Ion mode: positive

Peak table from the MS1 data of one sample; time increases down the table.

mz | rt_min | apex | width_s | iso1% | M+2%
538.532 | 15.02 | 3.6e1 | 13 | 36 | -
144.984 | 15.02 | 3.4e1 | 6 | - | -
508.492 | 15.02 | 3.1e1 | 5 | - | -
525.515 | 15.02 | 1.4e1 | 7 | - | -
597.610 | 15.02 | 1.3e1 | 8 | - | -
531.461 | 15.02 | 9.1e0 | 4 | - | -
620.618 | 15.03 | 2.5e1 | 9 | - | -
520.485 | 15.03 | 2.2e1 | 4 | - | -
561.509 | 15.03 | 1.3e1 | 3 | - | -
537.187 | 15.03 | 1.1e1 | 5 | - | -
585.496 | 15.03 | 9.8e0 | 5 | - | -
149.030 | 15.03 | 9.1e0 | 3 | - | -
186.983 | 15.04 | 4.9e1 | 12 | - | -
564.545 | 15.04 | 3.3e1 | 4 | - | -
506.475 | 15.04 | 2.8e1 | 5 | - | -
634.630 | 15.04 | 2.3e1 | 7 | - | -
641.137 | 15.04 | 1.6e1 | 5 | - | -
702.692 | 15.04 | 1.0e1 | 4 | - | -
594.599 | 15.04 | 3.0e1 | 9 | - | -
452.417 | 15.04 | 1.1e1 | 7 | - | -
687.660 | 15.04 | 8.8e0 | 6 | - | -
536.515 | 15.05 | 3.6e1 | 4 | - | -
541.208 | 15.06 | 4.5e1 | 4 | - | -
606.595 | 15.06 | 3.4e1 | 4 | - | -
546.509 | 15.06 | 2.9e1 | 11 | - | -
618.605 | 15.06 | 2.4e1 | 6 | - | -
543.214 | 15.06 | 2.1e1 | 5 | - | -
644.604 | 15.06 | 1.8e1 | 3 | - | -
480.461 | 15.06 | 1.8e1 | 6 | - | -
607.608 | 15.06 | 1.7e1 | 4 | - | -
504.461 | 15.06 | 1.5e1 | 4 | - | -
291.895 | 15.06 | 8.1e0 | 7 | - | -
522.499 | 15.07 | 3.7e1 | 7 | - | -
509.490 | 15.07 | 1.9e1 | 5 | - | -
560.512 | 15.07 | 1.9e1 | 4 | - | -
674.646 | 15.07 | 1.5e1 | 10 | - | -
188.978 | 15.07 | 1.1e1 | 9 | - | -
245.883 | 15.08 | 4.3e1 | 12 | - | -
453.797 | 15.08 | 3.3e1 | 8 | - | -
534.496 | 15.08 | 2.8e1 | 6 | - | -
648.639 | 15.08 | 2.1e1 | 6 | - | -
549.522 | 15.08 | 2.0e1 | 9 | - | -
678.688 | 15.08 | 1.5e1 | 6 | - | -
583.604 | 15.08 | 1.5e1 | 6 | - | -
581.599 | 15.08 | 1.3e1 | 8 | - | -
590.582 | 15.09 | 2.6e1 | 4 | - | -
638.656 | 15.09 | 2.2e1 | 4 | - | -
102.093 | 15.09 | 1.2e1 | 5 | - | -
444.457 | 15.09 | 8.1e0 | 4 | - | -
142.990 | 15.09 | 3.9e1 | 3 | - | -
550.539 | 15.09 | 3.7e1 | 6 | - | -
588.557 | 15.09 | 2.9e1 | 9 | - | -
117.965 | 15.09 | 2.5e1 | 3 | - | -
102.129 | 15.09 | 2.3e1 | 11 | - | -
600.550 | 15.09 | 1.6e1 | 4 | - | -
271.099 | 15.09 | 1.6e1 | 3 | - | -
124.969 | 15.09 | 9.4e0 | 5 | - | -
144.983 | 15.10 | 4.8e1 | 4 | - | -
512.518 | 15.10 | 2.6e1 | 5 | - | -
506.252 | 15.10 | 2.1e1 | 4 | - | -
535.504 | 15.10 | 1.9e1 | 12 | - | -
136.022 | 15.10 | 1.7e1 | 5 | - | -
700.681 | 15.10 | 1.3e1 | 6 | - | -
618.595 | 15.11 | 2.6e1 | 5 | - | -
579.563 | 15.11 | 1.6e1 | 5 | - | -
215.890 | 15.11 | 1.1e1 | 6 | - | -
575.516 | 15.11 | 1.0e1 | 4 | - | -
145.955 | 15.12 | 4.4e1 | 5 | - | -
256.923 | 15.12 | 2.9e1 | 9 | - | -
113.968 | 15.12 | 2.0e1 | 10 | - | -
542.215 | 15.12 | 1.4e1 | 4 | - | -
101.509 | 15.13 | 4.6e1 | 32 | - | -
639.136 | 15.13 | 2.6e1 | 12 | - | -
688.687 | 15.13 | 1.3e1 | 5 | - | -
131.534 | 15.13 | 1.0e1 | 8 | - | -
165.994 | 15.14 | 3.7e1 | 34 | - | -
526.529 | 15.14 | 3.2e1 | 8 | - | -
508.486 | 15.14 | 3.1e1 | 10 | - | -
634.632 | 15.14 | 2.9e1 | 6 | - | -
311.262 | 15.14 | 2.5e1 | 11 | - | -
520.485 | 15.14 | 2.3e1 | 4 | - | -
521.489 | 15.14 | 1.8e1 | 8 | - | -
633.599 | 15.14 | 1.6e1 | 3 | - | -
511.518 | 15.14 | 1.2e1 | 8 | - | -
580.596 | 15.14 | 3.3e1 | 3 | - | -
604.577 | 15.14 | 2.9e1 | 3 | - | -
433.246 | 15.14 | 1.3e1 | 9 | - | -
102.507 | 15.14 | 1.2e1 | 11 | - | -
144.986 | 15.15 | 5.0e1 | 12 | - | -
101.011 | 15.15 | 4.2e1 | 12 | - | -
510.502 | 15.15 | 3.2e1 | 15 | - | -
552.557 | 15.15 | 2.9e1 | 8 | - | -
564.548 | 15.15 | 2.9e1 | 6 | - | -
494.478 | 15.15 | 2.4e1 | 6 | 87 | -
621.618 | 15.15 | 1.7e1 | 6 | - | -
495.467 | 15.15 | 1.4e1 | 4 | - | -
468.447 | 15.15 | 1.2e1 | 3 | - | -
666.699 | 15.15 | 1.2e1 | 3 | - | -
566.577 | 15.16 | 3.6e1 | 4 | - | -
576.565 | 15.16 | 3.2e1 | 4 | - | -
100.961 | 15.16 | 2.9e1 | 11 | - | -
156.996 | 15.16 | 2.2e1 | 11 | - | -
314.285 | 15.16 | 1.8e1 | 4 | - | -
716.690 | 15.16 | 7.1e0 | 4 | - | -
574.540 | 15.17 | 2.9e1 | 3 | - | -
523.512 | 15.17 | 2.0e1 | 7 | - | -
449.264 | 15.17 | 1.4e1 | 5 | - | -
142.994 | 15.18 | 3.6e1 | 10 | - | -
624.641 | 15.18 | 2.3e1 | 4 | - | -
110.023 | 15.18 | 2.2e1 | 3 | - | -
539.534 | 15.18 | 1.5e1 | 3 | - | -
580.212 | 15.18 | 1.2e1 | 5 | - | -
112.091 | 15.18 | 1.2e1 | 3 | - | -
112.408 | 15.18 | 7.1e0 | 5 | - | -
596.607 | 15.19 | 2.7e1 | 4 | - | -
630.600 | 15.19 | 2.7e1 | 6 | - | -
146.982 | 15.19 | 2.6e1 | 9 | - | -
244.894 | 15.19 | 2.4e1 | 7 | - | -
650.664 | 15.19 | 2.3e1 | 7 | - | -
553.552 | 15.19 | 2.0e1 | 5 | - | -
125.972 | 15.19 | 1.5e1 | 6 | - | -
112.785 | 15.19 | 6.9e0 | 4 | - | -
138.980 | 15.20 | 3.8e1 | 16 | - | -
541.199 | 15.20 | 3.7e1 | 3 | - | -
548.522 | 15.20 | 3.6e1 | 7 | - | -
648.651 | 15.20 | 2.4e1 | 7 | - | -
532.489 | 15.20 | 2.2e1 | 5 | - | -
595.600 | 15.20 | 2.1e1 | 8 | - | -
565.566 | 15.20 | 1.9e1 | 4 | - | -
101.967 | 15.20 | 1.8e1 | 6 | - | -
715.205 | 15.20 | 1.8e1 | 3 | - | -
483.488 | 15.20 | 1.6e1 | 6 | - | -
578.203 | 15.20 | 1.5e1 | 6 | - | -
537.213 | 15.20 | 1.2e1 | 4 | - | -
580.583 | 15.20 | 4.2e1 | 9 | - | -
496.485 | 15.20 | 2.7e1 | 10 | - | -
256.918 | 15.20 | 2.3e1 | 7 | - | -
102.091 | 15.20 | 1.5e1 | 9 | - | -
643.605 | 15.20 | 1.3e1 | 7 | - | -
111.279 | 15.20 | 8.1e0 | 3 | - | -
136.026 | 15.21 | 2.4e1 | 20 | - | -
616.580 | 15.21 | 2.3e1 | 8 | - | -
500.536 | 15.21 | 1.2e1 | 3 | - | -
694.740 | 15.21 | 9.1e0 | 4 | - | -
223.992 | 15.22 | 4.5e1 | 24 | - | -
101.012 | 15.22 | 3.8e1 | 3 | - | -
592.582 | 15.22 | 3.5e1 | 6 | - | -
338.354 | 15.22 | 2.4e1 | 5 | - | -
525.529 | 15.22 | 1.8e1 | 6 | - | -
520.487 | 15.23 | 3.1e1 | 5 | - | -
678.681 | 15.23 | 1.7e1 | 3 | - | -
647.649 | 15.23 | 1.3e1 | 6 | - | -
506.256 | 15.23 | 1.3e1 | 3 | - | -
524.519 | 15.24 | 3.6e1 | 5 | - | -
560.524 | 15.24 | 2.8e1 | 3 | - | -
690.702 | 15.24 | 1.7e1 | 6 | - | -
112.087 | 15.24 | 1.2e1 | 5 | - | -
640.145 | 15.24 | 1.1e1 | 6 | - | -
245.883 | 15.25 | 4.5e1 | 8 | - | -
144.982 | 15.25 | 4.4e1 | 4 | - | -
110.020 | 15.25 | 2.9e1 | 15 | - | -
156.992 | 15.25 | 2.0e1 | 3 | - | -
605.576 | 15.25 | 1.4e1 | 8 | - | -
154.969 | 15.25 | 1.1e1 | 6 | - | -
649.633 | 15.25 | 1.0e1 | 4 | - | -
526.532 | 15.25 | 3.2e1 | 5 | - | -
567.571 | 15.25 | 2.0e1 | 4 | - | -
570.599 | 15.25 | 1.4e1 | 5 | - | -
112.956 | 15.25 | 8.1e0 | 6 | - | -
564.559 | 15.26 | 4.0e1 | 7 | - | -
632.624 | 15.26 | 3.1e1 | 6 | - | -
546.518 | 15.26 | 2.6e1 | 8 | - | -
662.666 | 15.26 | 2.6e1 | 5 | - | -
302.905 | 15.26 | 1.5e1 | 3 | - | -
677.664 | 15.26 | 1.4e1 | 4 | - | -
502.438 | 15.26 | 1.1e1 | 3 | - | -
510.507 | 15.27 | 3.9e1 | 8 | - | -
142.991 | 15.27 | 3.7e1 | 8 | - | -
610.634 | 15.27 | 3.0e1 | 8 | - | -
650.651 | 15.27 | 2.6e1 | 6 | - | -
114.017 | 15.27 | 2.5e1 | 30 | - | -
313.910 | 15.27 | 2.2e1 | 5 | - | -
492.455 | 15.27 | 1.9e1 | 6 | - | -
241.885 | 15.27 | 1.7e1 | 3 | - | -
147.953 | 15.27 | 1.2e1 | 9 | - | -
582.606 | 15.28 | 3.5e1 | 10 | - | -
650.663 | 15.28 | 3.3e1 | 7 | - | -
594.601 | 15.28 | 3.1e1 | 8 | - | -
512.521 | 15.28 | 3.0e1 | 13 | - | -
596.616 | 15.29 | 2.9e1 | 11 | - | -
588.547 | 15.29 | 2.8e1 | 11 | - | -
662.654 | 15.29 | 2.7e1 | 9 | - | -
574.541 | 15.29 | 2.4e1 | 5 | - | -
549.526 | 15.29 | 2.0e1 | 6 | - | -
672.654 | 15.29 | 1.8e1 | 3 | - | -
589.550 | 15.29 | 1.8e1 | 5 | - | -
676.637 | 15.29 | 1.7e1 | 4 | - | -
113.520 | 15.29 | 1.6e1 | 9 | - | -
470.472 | 15.29 | 1.3e1 | 5 | - | -
530.483 | 15.29 | 1.1e1 | 5 | - | -
